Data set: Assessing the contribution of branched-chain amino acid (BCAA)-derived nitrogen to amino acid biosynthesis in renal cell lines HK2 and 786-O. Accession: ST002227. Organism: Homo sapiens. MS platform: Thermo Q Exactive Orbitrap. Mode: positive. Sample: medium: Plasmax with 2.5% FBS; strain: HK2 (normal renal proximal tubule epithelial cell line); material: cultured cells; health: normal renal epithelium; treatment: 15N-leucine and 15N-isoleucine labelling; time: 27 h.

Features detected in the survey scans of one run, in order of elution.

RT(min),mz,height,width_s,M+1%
11.21,184.091,1.2e6,6,-
11.21,184.056,9.6e5,9,-
11.21,104.107,2.8e5,19,-
11.21,251.054,2.8e5,33,-
11.21,281.056,2.1e5,13,-
11.21,171.109,1.2e5,9,-
11.23,339.107,4.6e5,14,-
11.23,628.228,4.1e5,14,-
11.23,433.115,2.6e5,10,-
11.23,166.026,2.6e5,20,-
11.23,577.194,2.4e5,13,-
11.23,242.126,2.2e5,7,-
11.23,166.097,2.1e5,9,-
11.25,427.105,7.8e5,13,27
11.25,228.037,6.3e5,19,-
11.25,548.169,4.8e5,14,-
11.25,152.128,3.2e5,6,-
11.25,377.149,3.2e5,10,-
11.25,600.207,2.6e5,8,-
11.25,86.095,2.3e5,6,-
11.25,573.096,2.2e5,14,-
11.25,461.137,2.1e5,20,-
11.27,340.027,8.0e5,23,-
11.27,495.119,7.0e5,18,17
11.27,311.598,3.4e5,14,-
11.27,399.131,2.9e5,15,-
11.27,449.087,2.9e5,9,-
11.27,656.250,2.8e5,10,-
11.27,473.137,2.7e5,11,-
11.27,361.088,2.7e5,11,-
11.27,271.103,2.3e5,10,-
11.27,362.009,2.1e5,19,-
11.27,306.253,1.9e5,17,-
11.29,184.002,8.5e5,8,-
11.29,325.609,3.5e5,15,-
11.29,447.158,3.3e5,9,-
11.29,396.163,3.2e5,19,-
11.29,80.972,1.5e5,19,-
11.32,231.097,1.1e6,10,-
11.32,427.153,3.7e5,23,-
